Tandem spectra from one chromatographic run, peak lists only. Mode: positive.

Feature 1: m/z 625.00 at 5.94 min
84.9601 <234> / 91.0546 <146> / 105.0703 <109> / 112.1127 <140> / 133.0872 <104> / 149.0244 <137> / 165.1019 <202> / 183.1137 <133> / 201.0471 <228> / 210.1281 <107> / 238.1589 <115> / 240.1753 <500> / 244.2062 <459> / 252.1752 <422> / 254.1910 <231> / 256.2069 <423> / 265.1904 <288> / 266.1920 <104> / 279.0945 <229> / 317.1833 <557> / 347.2694 <1000> / 348.2733 <214> / 349.1967 <156> / 351.2140 <436> / 365.1933 <109> / 403.1010 <116> / 417.2449 <131> / 421.3076 <157> / 461.2356 <828> / 462.2392 <196> / 475.2525 <123> / 486.2720 <208> / 519.2768 <260> / 541.2967 <104> / 557.1634 <571> / 558.1669 <151>

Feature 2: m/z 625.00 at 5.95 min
84.9601 <221> / 91.0546 <127> / 112.1122 <149> / 133.0868 <122> / 149.0241 <131> / 165.1017 <189> / 183.1129 <126> / 201.0475 <192> / 238.1601 <100> / 240.1756 <515> / 244.2064 <489> / 252.1757 <440> / 254.1909 <322> / 256.2066 <435> / 265.1906 <259> / 266.1921 <110> / 279.0938 <209> / 315.1223 <96> / 317.1841 <463> / 318.1873 <102> / 347.2697 <1000> / 348.2737 <248> / 349.1992 <188> / 351.2140 <370> / 365.1932 <117> / 367.2096 <101> / 421.3069 <187> / 461.2362 <785> / 462.2395 <180> / 475.2520 <160> / 486.2740 <128> / 507.3143 <100> / 519.2781 <290> / 541.3005 <127> / 557.1636 <772> / 558.1672 <185>

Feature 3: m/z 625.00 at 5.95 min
84.9600 <240> / 91.0544 <146> / 105.0706 <112> / 112.1128 <175> / 149.0242 <150> / 165.1020 <141> / 201.0466 <226> / 210.1264 <112> / 224.1431 <117> / 240.1754 <585> / 242.1909 <119> / 244.2063 <601> / 252.1753 <461> / 254.1908 <575> / 255.1938 <111> / 256.2067 <522> / 258.2222 <114> / 265.1896 <228> / 279.0942 <285> / 317.1846 <360> / 347.2699 <854> / 348.2730 <184> / 349.1976 <264> / 351.2144 <337> / 365.1921 <123> / 367.2077 <188> / 389.2517 <209> / 403.1008 <115> / 421.3059 <130> / 461.2363 <548> / 462.2404 <132> / 475.2516 <219> / 519.2783 <305> / 541.2987 <145> / 557.1639 <1000> / 558.1669 <241>

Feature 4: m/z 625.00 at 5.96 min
84.9602 <353> / 91.0545 <192> / 105.0706 <143> / 112.1121 <201> / 136.0619 <134> / 149.0244 <227> / 201.0463 <289> / 207.0661 <148> / 240.1751 <697> / 241.1778 <141> / 242.1909 <151> / 244.2063 <736> / 252.1751 <567> / 254.1906 <1000> / 255.1931 <177> / 256.2059 <682> / 257.2085 <134> / 258.2226 <244> / 265.1912 <145> / 279.0938 <320> / 317.1841 <196> / 347.2697 <599> / 349.1978 <331> / 351.2144 <487> / 365.1925 <148> / 367.2089 <320> / 389.2520 <343> / 403.1006 <163> / 461.2366 <354> / 475.2509 <234> / 507.3150 <144> / 519.2786 <224> / 541.2993 <136> / 557.1633 <949> / 558.1657 <225> / 563.3046 <196>

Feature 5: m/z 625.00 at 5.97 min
84.9601 <258> / 91.0551 <176> / 105.0708 <124> / 112.1122 <177> / 136.0624 <114> / 149.0243 <204> / 201.0465 <230> / 207.0666 <152> / 229.0480 <144> / 240.1754 <608> / 242.1904 <126> / 244.2065 <672> / 245.2096 <113> / 252.1751 <513> / 254.1908 <1000> / 255.1944 <200> / 256.2064 <593> / 258.2220 <280> / 279.0928 <257> / 347.2694 <221> / 349.1972 <269> / 351.2141 <533> / 365.1921 <134> / 366.2261 <195> / 367.2096 <326> / 389.2515 <302> / 403.1006 <209> / 414.2649 <127> / 456.2538 <122> / 461.2381 <126> / 475.2518 <157> / 486.2717 <169> / 513.1379 <185> / 519.2786 <123> / 557.1631 <406> / 563.3038 <238>

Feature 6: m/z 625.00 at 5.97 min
84.9600 <321> / 91.0547 <195> / 105.0705 <142> / 112.1123 <203> / 149.0235 <237> / 152.1077 <190> / 201.0469 <281> / 207.0658 <191> / 210.1281 <140> / 229.0486 <166> / 240.1755 <667> / 242.1907 <153> / 244.2066 <738> / 245.2091 <134> / 252.1760 <679> / 253.1776 <121> / 254.1913 <1000> / 255.1940 <184> / 256.2064 <652> / 257.2094 <126> / 258.2217 <364> / 266.1911 <136> / 279.0940 <291> / 349.1984 <270> / 351.2144 <679> / 365.1924 <135> / 366.2257 <619> / 367.2127 <354> / 389.2509 <372> / 403.1012 <270> / 486.2716 <352> / 486.7735 <180> / 513.1373 <298> / 523.2893 <188> / 557.1639 <178> / 563.3058 <396>

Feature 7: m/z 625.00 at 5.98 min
84.9602 <226> / 91.0544 <153> / 112.1127 <150> / 115.0545 <92> / 149.0234 <163> / 152.1075 <285> / 201.0473 <173> / 207.0666 <135> / 210.1278 <100> / 212.2015 <146> / 229.0479 <107> / 240.1758 <437> / 242.1914 <120> / 244.2071 <529> / 252.1765 <540> / 253.1803 <95> / 254.1912 <532> / 255.1937 <93> / 256.2066 <503> / 258.2221 <248> / 266.1916 <95> / 279.0948 <213> / 315.1215 <119> / 349.1988 <181> / 351.2143 <473> / 365.1932 <94> / 366.2257 <1000> / 367.2222 <330> / 389.2513 <301> / 403.0993 <160> / 486.2720 <426> / 486.7750 <213> / 487.2737 <92> / 513.1370 <220> / 523.2895 <141> / 563.3044 <325>

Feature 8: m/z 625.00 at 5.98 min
84.9598 <157> / 91.0546 <104> / 105.0703 <71> / 112.1124 <113> / 149.0241 <84> / 152.1073 <305> / 201.0472 <141> / 212.2020 <231> / 240.1752 <305> / 242.1912 <85> / 244.2068 <346> / 252.1763 <421> / 253.1785 <69> / 254.1916 <283> / 256.2064 <305> / 258.2224 <135> / 266.1912 <82> / 279.0941 <160> / 315.1207 <94> / 349.1977 <141> / 351.2152 <356> / 352.2180 <76> / 366.2256 <1000> / 367.1793 <68> / 367.2248 <245> / 374.3172 <88> / 389.2512 <309> / 403.1011 <76> / 486.2718 <409> / 486.7749 <194> / 487.2747 <71> / 513.1371 <119> / 519.2778 <68> / 519.3901 <71> / 523.2895 <79> / 563.3037 <201>

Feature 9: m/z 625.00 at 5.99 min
84.9603 <151> / 91.0545 <116> / 105.0702 <84> / 112.1126 <99> / 152.1074 <279> / 201.0471 <149> / 212.2016 <310> / 236.1431 <76> / 240.1753 <255> / 242.1918 <83> / 244.2062 <345> / 252.1768 <473> / 253.1784 <78> / 254.1903 <230> / 256.2065 <317> / 258.2225 <108> / 266.1913 <73> / 279.0949 <143> / 315.1238 <88> / 349.1975 <165> / 351.2139 <458> / 352.2184 <85> / 365.1918 <69> / 366.2256 <1000> / 367.1784 <106> / 367.2256 <216> / 374.3161 <132> / 389.2510 <454> / 390.2544 <84> / 393.3118 <72> / 486.2717 <427> / 486.7732 <176> / 487.2740 <82> / 519.2787 <95> / 563.3036 <179> / 576.2727 <75>

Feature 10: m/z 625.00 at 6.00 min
84.9603 <213> / 91.0546 <176> / 105.0701 <109> / 112.1124 <132> / 152.1074 <265> / 201.0471 <222> / 212.2016 <387> / 236.1437 <111> / 238.1595 <102> / 240.1754 <296> / 242.1906 <104> / 244.2067 <486> / 252.1762 <685> / 253.1788 <125> / 254.1911 <373> / 256.2062 <486> / 258.2219 <151> / 275.2037 <106> / 279.0934 <224> / 349.1980 <305> / 351.2139 <799> / 352.2178 <143> / 365.1945 <100> / 366.2254 <1000> / 367.1795 <205> / 367.2252 <211> / 373.1962 <101> / 374.3172 <187> / 389.2516 <741> / 390.2553 <157> / 486.2719 <492> / 486.7739 <219> / 519.2789 <169> / 563.3041 <257> / 576.2729 <106> / 607.3298 <127>

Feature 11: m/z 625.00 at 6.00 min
84.9601 <259> / 91.0546 <183> / 105.0707 <142> / 112.1124 <165> / 152.1080 <178> / 201.0470 <212> / 212.2016 <285> / 236.1434 <170> / 238.1588 <166> / 240.1751 <291> / 242.1906 <123> / 244.2061 <526> / 252.1758 <854> / 253.1791 <161> / 254.1907 <518> / 256.2064 <524> / 258.2223 <182> / 275.2087 <197> / 279.0944 <258> / 349.1981 <396> / 351.2138 <844> / 352.2176 <156> / 366.2254 <616> / 367.1785 <181> / 367.2220 <189> / 374.3176 <164> / 389.2512 <1000> / 390.2556 <208> / 441.2106 <172> / 486.2722 <358> / 486.7716 <144> / 508.2842 <160> / 519.2787 <264> / 548.2774 <136> / 563.3034 <443> / 607.3306 <335>

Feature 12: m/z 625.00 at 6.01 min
84.9598 <221> / 91.0547 <151> / 112.1125 <149> / 133.0864 <133> / 201.0471 <204> / 212.2021 <143> / 236.1435 <145> / 238.1593 <186> / 240.1750 <237> / 244.2067 <462> / 252.1755 <693> / 253.1789 <123> / 254.1911 <512> / 256.2063 <469> / 258.2222 <145> / 275.2096 <198> / 279.0942 <222> / 291.1579 <161> / 349.1989 <421> / 351.2145 <514> / 366.2245 <251> / 367.1815 <139> / 367.2185 <126> / 389.2513 <1000> / 390.2553 <193> / 405.2240 <119> / 428.3274 <240> / 441.2102 <220> / 486.2711 <154> / 508.2846 <220> / 519.2779 <224> / 548.2776 <267> / 563.3038 <523> / 564.3076 <143> / 607.3298 <518> / 608.3335 <131>

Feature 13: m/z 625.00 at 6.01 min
84.9602 <184> / 91.0545 <104> / 112.1124 <119> / 115.0552 <94> / 133.0868 <110> / 201.0472 <160> / 236.1433 <97> / 238.1590 <155> / 240.1745 <221> / 242.1917 <102> / 244.2063 <402> / 252.1756 <501> / 253.1778 <93> / 254.1904 <358> / 256.2065 <351> / 258.2206 <119> / 275.2097 <158> / 279.0934 <150> / 291.1570 <196> / 349.1982 <332> / 351.2134 <290> / 365.1928 <89> / 389.2515 <1000> / 390.2554 <187> / 405.2242 <104> / 428.3273 <343> / 441.2096 <227> / 479.1927 <96> / 508.2836 <235> / 519.2788 <156> / 548.2772 <382> / 549.2812 <126> / 563.3042 <483> / 564.3061 <115> / 607.3300 <433> / 608.3331 <126>

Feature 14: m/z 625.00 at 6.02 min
84.9601 <155> / 91.0549 <106> / 112.1128 <123> / 115.0548 <81> / 201.0468 <123> / 238.1593 <104> / 240.1751 <191> / 244.2068 <349> / 252.1754 <346> / 254.1905 <209> / 256.2064 <281> / 258.2215 <94> / 266.1897 <83> / 275.2104 <104> / 279.0938 <132> / 291.1572 <235> / 346.3220 <87> / 349.1984 <234> / 351.2138 <240> / 365.1933 <108> / 389.2513 <1000> / 390.2549 <193> / 405.2239 <103> / 428.3273 <496> / 429.3300 <134> / 441.2107 <184> / 479.1929 <84> / 508.2849 <250> / 509.2854 <77> / 519.2766 <96> / 548.2766 <536> / 549.2810 <166> / 563.3041 <336> / 564.3090 <93> / 577.2879 <82> / 607.3300 <224>

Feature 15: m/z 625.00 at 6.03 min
84.9601 <135> / 91.0545 <88> / 112.1127 <111> / 115.0546 <79> / 201.0474 <116> / 238.1597 <68> / 240.1744 <167> / 242.1902 <66> / 244.2060 <319> / 252.1752 <264> / 254.1911 <174> / 256.2061 <247> / 258.2219 <83> / 266.1901 <93> / 279.0938 <127> / 291.1573 <281> / 346.3216 <227> / 349.1985 <186> / 351.2146 <238> / 365.1923 <124> / 389.2511 <1000> / 390.2545 <172> / 400.3328 <78> / 405.2250 <68> / 428.3274 <741> / 429.3300 <196> / 441.2108 <144> / 446.3382 <64> / 508.2841 <294> / 509.2869 <96> / 526.2943 <109> / 548.2769 <797> / 549.2803 <256> / 550.2803 <83> / 563.3034 <207> / 607.3299 <117>

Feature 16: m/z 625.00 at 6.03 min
84.9604 <136> / 91.0545 <109> / 107.0859 <79> / 112.1124 <111> / 115.0549 <75> / 201.0469 <121> / 240.1757 <166> / 244.2062 <269> / 252.1752 <223> / 254.1913 <153> / 256.2063 <224> / 266.1763 <215> / 279.0938 <123> / 291.1572 <277> / 346.3220 <573> / 347.3253 <122> / 349.1983 <180> / 351.2134 <220> / 365.1932 <167> / 389.2511 <1000> / 390.2552 <189> / 400.3325 <100> / 427.2669 <75> / 428.3272 <944> / 429.3308 <264> / 441.2081 <88> / 446.3390 <105> / 504.2853 <76> / 508.2848 <364> / 509.2872 <107> / 526.2950 <171> / 548.2766 <1000> / 549.2797 <290> / 550.2782 <94> / 563.3044 <164> / 601.1895 <180>

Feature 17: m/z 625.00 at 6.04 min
84.9599 <119> / 91.0546 <118> / 95.0859 <99> / 107.0858 <115> / 112.1124 <96> / 121.1014 <93> / 180.1752 <125> / 201.0474 <111> / 240.1755 <151> / 244.2065 <238> / 252.1755 <215> / 254.1908 <137> / 256.2064 <264> / 266.1755 <343> / 279.0940 <120> / 282.1388 <146> / 291.1573 <203> / 346.3224 <1000> / 347.3255 <221> / 349.1985 <182> / 351.2136 <167> / 365.1935 <177> / 389.2514 <970> / 390.2542 <188> / 428.3273 <910> / 429.3303 <237> / 446.3375 <121> / 504.2860 <148> / 508.2848 <349> / 509.2865 <97> / 526.2948 <250> / 548.2770 <923> / 549.2796 <274> / 563.3033 <167> / 601.1906 <460> / 602.1943 <116>

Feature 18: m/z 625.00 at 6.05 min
84.9601 <83> / 91.0547 <77> / 93.0705 <67> / 95.0858 <66> / 107.0859 <84> / 121.1015 <64> / 180.1752 <111> / 201.0465 <70> / 240.1747 <91> / 244.2064 <140> / 252.1749 <109> / 254.1905 <87> / 256.2065 <165> / 266.1746 <258> / 279.0943 <83> / 282.1388 <117> / 291.1573 <84> / 346.3219 <1000> / 347.3249 <237> / 349.1984 <102> / 351.2126 <96> / 365.1936 <120> / 389.2508 <642> / 390.2545 <121> / 428.3269 <526> / 429.3305 <140> / 446.3377 <106> / 504.2861 <151> / 508.2845 <225> / 526.2952 <219> / 527.2997 <68> / 548.2767 <539> / 549.2799 <165> / 563.3035 <113> / 601.1892 <504> / 602.1938 <138>

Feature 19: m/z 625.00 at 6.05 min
84.9603 <47> / 107.0861 <42> / 180.1750 <55> / 201.0472 <46> / 222.1280 <58> / 240.1754 <54> / 244.2064 <82> / 252.1751 <63> / 254.1911 <73> / 256.2066 <109> / 266.1765 <148> / 279.0945 <45> / 282.1387 <54> / 346.3221 <1000> / 347.3255 <239> / 349.1992 <54> / 351.2144 <50> / 365.1943 <69> / 389.2513 <423> / 390.2548 <80> / 422.2091 <56> / 428.3279 <364> / 429.3302 <94> / 444.3214 <56> / 446.3382 <88> / 461.2729 <47> / 504.2870 <168> / 505.2888 <58> / 508.2848 <174> / 526.2948 <197> / 527.2993 <59> / 548.2772 <364> / 549.2805 <110> / 563.3040 <70> / 601.1901 <494> / 602.1938 <141>

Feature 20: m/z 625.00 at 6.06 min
222.1286 <57> / 244.2070 <42> / 254.1910 <67> / 256.2064 <67> / 266.1768 <59> / 346.3221 <1000> / 347.3256 <242> / 389.2512 <278> / 390.2544 <49> / 422.2093 <55> / 428.3276 <316> / 429.3310 <83> / 444.3222 <57> / 446.3388 <86> / 504.2870 <173> / 505.2901 <55> / 508.2849 <144> / 526.2955 <197> / 527.3005 <63> / 548.2772 <322> / 549.2798 <96> / 601.1899 <438> / 602.1934 <122>

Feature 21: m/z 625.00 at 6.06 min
222.1279 <60> / 254.1907 <76> / 256.2058 <51> / 346.3220 <1000> / 347.3251 <240> / 389.2514 <199> / 422.2090 <58> / 428.3271 <300> / 429.3301 <83> / 444.3215 <56> / 446.3372 <83> / 504.2865 <178> / 505.2885 <53> / 508.2851 <138> / 526.2949 <188> / 527.2983 <56> / 548.2769 <312> / 549.2802 <90> / 601.1892 <383> / 602.1935 <111>

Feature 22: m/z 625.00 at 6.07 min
222.1281 <72> / 254.1909 <106> / 256.2064 <60> / 346.3221 <1000> / 347.3256 <234> / 351.2132 <41> / 389.2516 <192> / 422.2090 <57> / 427.2669 <64> / 428.3275 <295> / 429.3307 <80> / 444.3225 <55> / 446.3381 <86> / 504.2869 <172> / 505.2882 <52> / 508.2847 <144> / 526.2950 <202> / 527.2979 <56> / 548.2769 <320> / 549.2803 <94> / 601.1897 <350> / 602.1938 <95>

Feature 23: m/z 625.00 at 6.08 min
84.9600 <46> / 201.0469 <42> / 222.1277 <109> / 236.1442 <53> / 240.1754 <52> / 244.2067 <60> / 252.1749 <59> / 254.1905 <149> / 256.2064 <93> / 258.2215 <58> / 279.0942 <45> / 346.3220 <1000> / 347.3250 <231> / 351.2134 <64> / 389.2517 <271> / 390.2551 <55> / 422.2094 <54> / 427.2672 <124> / 428.3275 <291> / 429.3305 <77> / 444.3221 <56> / 446.3377 <87> / 504.2870 <174> / 505.2896 <52> / 508.2850 <160> / 526.2945 <203> / 527.2984 <62> / 548.2770 <316> / 549.2802 <98> / 601.1899 <315> / 602.1940 <83>

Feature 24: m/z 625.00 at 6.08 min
84.9603 <100> / 112.1128 <62> / 201.0473 <87> / 207.1071 <72> / 222.1280 <258> / 223.1331 <57> / 236.1448 <140> / 238.1602 <63> / 240.1758 <112> / 244.2066 <127> / 252.1751 <166> / 254.1916 <242> / 256.2066 <192> / 258.2220 <142> / 266.1898 <70> / 279.0937 <80> / 346.3222 <1000> / 347.3257 <227> / 349.1991 <81> / 351.2143 <150> / 389.2525 <536> / 390.2561 <105> / 422.2095 <58> / 427.2672 <240> / 428.3272 <284> / 429.3307 <77> / 446.3381 <82> / 504.2867 <178> / 508.2844 <169> / 526.2959 <213> / 527.2966 <66> / 548.2775 <324> / 549.2808 <104> / 563.3055 <68> / 601.1904 <286> / 602.1927 <77>

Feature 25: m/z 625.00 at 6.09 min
84.9604 <196> / 91.0545 <108> / 112.1122 <129> / 201.0471 <192> / 207.1064 <165> / 222.1285 <733> / 223.1327 <161> / 236.1441 <271> / 238.1603 <109> / 240.1748 <212> / 244.2062 <276> / 252.1754 <371> / 254.1915 <370> / 256.2063 <386> / 258.2219 <302> / 266.1909 <139> / 279.0952 <186> / 346.3221 <825> / 347.3260 <176> / 349.1984 <177> / 351.2143 <427> / 389.2523 <1000> / 390.2559 <180> / 406.3057 <113> / 427.2670 <321> / 428.3279 <236> / 479.1922 <89> / 504.2889 <151> / 508.2836 <142> / 519.2791 <130> / 526.2941 <182> / 548.2777 <302> / 549.2806 <93> / 563.3036 <184> / 601.1907 <204> / 607.3324 <145>

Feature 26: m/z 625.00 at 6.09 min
84.9603 <243> / 91.0547 <149> / 112.1124 <165> / 119.0869 <103> / 201.0473 <225> / 207.1051 <217> / 221.1209 <98> / 222.1284 <985> / 223.1319 <222> / 236.1444 <268> / 240.1760 <273> / 242.1901 <110> / 244.2066 <333> / 252.1757 <396> / 254.1908 <317> / 256.2065 <460> / 258.2224 <350> / 266.1903 <173> / 268.2074 <116> / 279.0943 <242> / 346.3223 <337> / 349.1996 <214> / 351.2142 <610> / 352.2183 <118> / 367.1806 <99> / 389.2518 <1000> / 390.2558 <161> / 406.3061 <153> / 427.2685 <228> / 428.3278 <99> / 441.2098 <262> / 479.1925 <126> / 519.2786 <181> / 548.2777 <122> / 563.3030 <266> / 607.3300 <202>

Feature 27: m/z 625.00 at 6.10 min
84.9604 <279> / 91.0549 <129> / 105.0709 <96> / 112.1127 <159> / 201.0469 <234> / 207.1043 <210> / 222.1278 <1000> / 223.1328 <201> / 236.1437 <190> / 238.1587 <96> / 240.1758 <287> / 242.1913 <147> / 244.2061 <365> / 252.1758 <412> / 254.1903 <295> / 256.2066 <525> / 258.2223 <366> / 259.2208 <148> / 266.1895 <174> / 268.2075 <109> / 270.2224 <127> / 279.0939 <209> / 346.3226 <118> / 349.1984 <221> / 351.2144 <647> / 352.2169 <96> / 389.2512 <755> / 390.2535 <124> / 390.3477 <112> / 406.3051 <137> / 427.2663 <141> / 441.2098 <615> / 442.2137 <154> / 519.2782 <226> / 563.3046 <260> / 607.3286 <218>

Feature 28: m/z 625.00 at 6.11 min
84.9603 <317> / 91.0549 <177> / 112.1129 <195> / 201.0475 <251> / 207.1045 <181> / 222.1283 <943> / 223.1325 <182> / 236.1445 <161> / 240.1757 <334> / 242.1908 <179> / 244.2072 <357> / 252.1751 <350> / 254.1908 <327> / 256.2064 <558> / 258.2220 <378> / 259.2218 <175> / 266.1900 <217> / 268.2079 <109> / 270.2222 <145> / 279.0944 <256> / 349.1996 <220> / 351.2145 <502> / 365.1942 <112> / 389.2516 <608> / 390.3475 <151> / 407.2420 <111> / 416.3165 <166> / 427.2666 <193> / 441.2106 <1000> / 442.2138 <204> / 453.2112 <109> / 500.2715 <114> / 519.2783 <229> / 563.3033 <217> / 592.3039 <108> / 607.3301 <223>

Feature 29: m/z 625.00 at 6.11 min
84.9605 <328> / 91.0548 <174> / 112.1125 <184> / 201.0472 <284> / 207.1048 <143> / 222.1283 <592> / 240.1754 <389> / 242.1900 <189> / 244.2066 <342> / 252.1752 <379> / 254.1910 <324> / 256.2065 <520> / 258.2220 <348> / 259.2174 <156> / 266.1902 <223> / 270.2220 <168> / 273.1573 <199> / 279.0949 <273> / 315.1206 <150> / 349.1979 <198> / 351.2150 <338> / 387.2374 <139> / 389.2507 <446> / 390.3487 <210> / 416.3162 <275> / 423.2322 <121> / 427.2674 <244> / 441.2102 <1000> / 442.2135 <201> / 453.2100 <195> / 516.2513 <130> / 519.2784 <236> / 563.3036 <209> / 592.3002 <153> / 607.3279 <333> / 619.4413 <202>

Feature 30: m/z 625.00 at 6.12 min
84.9604 <406> / 91.0541 <201> / 112.1125 <271> / 201.0474 <338> / 222.1279 <439> / 240.1750 <510> / 242.1899 <252> / 244.2067 <420> / 252.1749 <568> / 254.1911 <444> / 256.2059 <686> / 258.2218 <489> / 259.2195 <225> / 266.1912 <330> / 270.2218 <260> / 273.1577 <361> / 279.0931 <345> / 315.1206 <306> / 349.1988 <294> / 351.2132 <241> / 389.2507 <420> / 390.3486 <350> / 416.3151 <366> / 427.2664 <396> / 441.2100 <1000> / 442.2145 <219> / 453.2094 <429> / 516.2498 <273> / 519.2780 <315> / 530.2961 <213> / 563.3037 <309> / 567.3138 <182> / 592.3036 <198> / 607.3293 <772> / 608.3340 <214> / 619.4415 <320>

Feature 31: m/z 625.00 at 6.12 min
84.9597 <355> / 91.0546 <192> / 112.1123 <207> / 133.0854 <159> / 201.0473 <312> / 222.1281 <242> / 240.1752 <453> / 242.1906 <264> / 244.2060 <358> / 252.1752 <582> / 254.1909 <447> / 256.2060 <637> / 258.2219 <485> / 266.1912 <297> / 270.2230 <259> / 273.1586 <322> / 279.0940 <327> / 315.1206 <314> / 349.1977 <319> / 389.2503 <285> / 390.3480 <372> / 414.3122 <201> / 416.3158 <326> / 427.2675 <264> / 441.2092 <619> / 453.2092 <470> / 494.2693 <171> / 506.3561 <271> / 516.2510 <356> / 519.2789 <241> / 530.2983 <391> / 563.3037 <362> / 592.3016 <188> / 607.3293 <1000> / 608.3334 <312> / 619.4404 <219>

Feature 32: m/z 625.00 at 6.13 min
84.9599 <314> / 91.0546 <160> / 112.1129 <241> / 133.0868 <183> / 201.0474 <264> / 240.1752 <387> / 242.1911 <249> / 244.2058 <290> / 252.1752 <534> / 254.1909 <467> / 256.2065 <546> / 258.2216 <388> / 266.1919 <263> / 270.2227 <203> / 273.1572 <185> / 279.0943 <266> / 315.1201 <226> / 349.1986 <268> / 387.2359 <162> / 389.2497 <179> / 390.3481 <329> / 414.3119 <271> / 416.3146 <163> / 441.2102 <468> / 453.2098 <340> / 483.9298 <155> / 484.2639 <159> / 494.2683 <223> / 506.3561 <385> / 516.2507 <458> / 530.2971 <498> / 530.7990 <209> / 563.3050 <490> / 592.3038 <201> / 607.3298 <1000> / 608.3333 <274>

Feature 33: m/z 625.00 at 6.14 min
84.9604 <406> / 91.0550 <193> / 112.1119 <344> / 133.0867 <222> / 201.0472 <383> / 234.1280 <177> / 240.1754 <558> / 242.1907 <306> / 244.2063 <397> / 252.1748 <656> / 254.1909 <730> / 256.2065 <663> / 258.2219 <619> / 266.1908 <294> / 270.2229 <268> / 279.0940 <345> / 315.1222 <181> / 349.1975 <358> / 387.2350 <213> / 390.3484 <483> / 414.3128 <370> / 441.2100 <437> / 453.2106 <287> / 494.2691 <343> / 506.3564 <576> / 516.2507 <674> / 517.2527 <210> / 530.2980 <770> / 530.7991 <335> / 563.3036 <661> / 564.3057 <202> / 565.3196 <203> / 570.3198 <181> / 592.3035 <307> / 607.3297 <1000> / 608.3340 <319>

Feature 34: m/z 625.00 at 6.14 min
84.9604 <487> / 91.0554 <261> / 112.1127 <526> / 133.0870 <224> / 201.0463 <443> / 234.1279 <331> / 240.1755 <647> / 242.1913 <389> / 244.2068 <517> / 252.1752 <699> / 254.1912 <958> / 256.2069 <808> / 258.2222 <792> / 266.1909 <361> / 270.2227 <345> / 279.0935 <462> / 349.1986 <401> / 387.2359 <298> / 389.2489 <260> / 390.3488 <593> / 407.2402 <289> / 414.3122 <348> / 433.2767 <224> / 441.2103 <368> / 494.2695 <306> / 506.3569 <508> / 516.2502 <592> / 522.2681 <235> / 530.2988 <893> / 530.8005 <427> / 552.3163 <232> / 563.3043 <740> / 565.3184 <281> / 592.3043 <302> / 607.3303 <1000> / 608.3334 <303>

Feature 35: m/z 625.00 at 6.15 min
84.9600 <531> / 91.0546 <272> / 112.1127 <480> / 201.0473 <398> / 234.1290 <483> / 240.1754 <682> / 242.1905 <322> / 244.2062 <443> / 252.1761 <709> / 254.1914 <1000> / 256.2057 <795> / 258.2216 <879> / 266.1904 <387> / 268.2050 <188> / 270.2238 <410> / 279.0935 <451> / 349.1996 <389> / 387.2343 <267> / 389.2498 <259> / 390.3477 <539> / 405.2237 <274> / 407.2394 <344> / 414.3141 <219> / 433.2758 <274> / 494.2674 <203> / 506.3579 <255> / 516.2516 <344> / 530.2974 <615> / 530.8004 <295> / 552.3101 <273> / 563.3038 <503> / 565.3188 <232> / 570.3182 <203> / 592.3035 <344> / 607.3302 <897> / 608.3346 <261>

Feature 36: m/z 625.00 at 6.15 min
84.9600 <497> / 91.0544 <219> / 112.1123 <391> / 201.0479 <438> / 222.1289 <162> / 234.1287 <451> / 240.1756 <678> / 242.1905 <381> / 244.2064 <358> / 252.1754 <613> / 254.1919 <891> / 256.2063 <710> / 258.2220 <852> / 264.1749 <167> / 266.1915 <381> / 268.2061 <182> / 270.2234 <385> / 279.0939 <425> / 349.1993 <441> / 351.2124 <204> / 387.2334 <276> / 389.2502 <185> / 390.3483 <434> / 405.2266 <293> / 407.2397 <307> / 427.2661 <237> / 433.2786 <265> / 472.3546 <164> / 522.2725 <183> / 530.2974 <392> / 552.3124 <236> / 563.3052 <369> / 565.3181 <160> / 592.3015 <274> / 607.3298 <1000> / 608.3330 <288>

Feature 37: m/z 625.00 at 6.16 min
84.9602 <554> / 91.0548 <270> / 105.0702 <191> / 112.1121 <317> / 201.0475 <484> / 234.1281 <349> / 240.1750 <644> / 242.1914 <379> / 244.2071 <462> / 252.1750 <647> / 254.1902 <841> / 256.2064 <678> / 258.2220 <886> / 259.2257 <179> / 264.1749 <237> / 266.1909 <415> / 270.2225 <442> / 279.0943 <479> / 320.1859 <179> / 349.1982 <357> / 351.2138 <347> / 365.1935 <194> / 387.2345 <258> / 389.2515 <184> / 390.3477 <405> / 405.2245 <278> / 407.2401 <338> / 427.2659 <255> / 433.2762 <298> / 505.2976 <304> / 522.2816 <181> / 563.3028 <302> / 592.3049 <234> / 607.3292 <1000> / 608.3325 <277> / 619.4403 <227>

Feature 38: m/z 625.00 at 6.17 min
84.9602 <639> / 91.0543 <278> / 105.0699 <196> / 112.1126 <358> / 201.0470 <582> / 222.1490 <209> / 234.1287 <226> / 240.1751 <646> / 242.1912 <476> / 244.2064 <369> / 252.1755 <626> / 254.1909 <933> / 255.1939 <232> / 256.2057 <831> / 258.2222 <1000> / 259.2256 <204> / 266.1903 <514> / 268.2067 <239> / 270.2232 <501> / 279.0940 <624> / 349.1988 <510> / 351.2140 <529> / 365.1917 <236> / 387.2345 <289> / 390.3498 <295> / 405.2260 <253> / 407.2398 <353> / 427.2676 <244> / 433.2761 <395> / 505.2980 <477> / 522.2792 <212> / 563.3026 <277> / 592.3027 <195> / 607.3297 <996> / 608.3336 <313> / 619.4396 <382>

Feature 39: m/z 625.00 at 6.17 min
84.9599 <550> / 91.0541 <286> / 105.0698 <203> / 112.1119 <323> / 119.0866 <179> / 133.0867 <170> / 201.0466 <464> / 240.1752 <482> / 242.1907 <476> / 244.2063 <392> / 252.1750 <572> / 254.1911 <934> / 255.1927 <206> / 256.2061 <708> / 258.2221 <1000> / 259.2254 <184> / 264.1760 <180> / 266.1909 <493> / 268.2080 <221> / 270.2220 <477> / 279.0933 <448> / 349.1981 <449> / 351.2144 <708> / 387.2341 <212> / 389.2500 <194> / 390.3479 <175> / 407.2418 <387> / 423.2359 <183> / 433.2764 <376> / 479.1920 <167> / 505.2983 <374> / 522.2783 <194> / 563.3025 <202> / 607.3299 <837> / 608.3317 <235> / 619.4395 <314>

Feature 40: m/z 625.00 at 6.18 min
84.9599 <598> / 91.0545 <264> / 112.1125 <362> / 119.0866 <177> / 133.0868 <195> / 152.0604 <179> / 178.0783 <200> / 201.0475 <490> / 240.1750 <428> / 242.1908 <407> / 244.2061 <323> / 252.1752 <449> / 254.1910 <986> / 255.1940 <186> / 256.2061 <649> / 258.2221 <1000> / 259.2244 <184> / 266.1917 <532> / 268.2048 <203> / 270.2221 <447> / 279.0937 <440> / 329.1361 <233> / 349.1985 <506> / 351.2142 <718> / 387.2324 <190> / 407.2413 <429> / 433.2767 <361> / 498.6031 <261> / 498.9381 <196> / 505.2982 <218> / 522.2817 <205> / 563.3018 <186> / 589.3293 <174> / 607.3306 <822> / 608.3329 <241> / 619.4411 <195>

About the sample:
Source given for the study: cover crops
Setting: hydroponic
Method: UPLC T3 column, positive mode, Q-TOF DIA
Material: root exudate
Data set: CoverCrop RootExudates LCMS/MS DIA
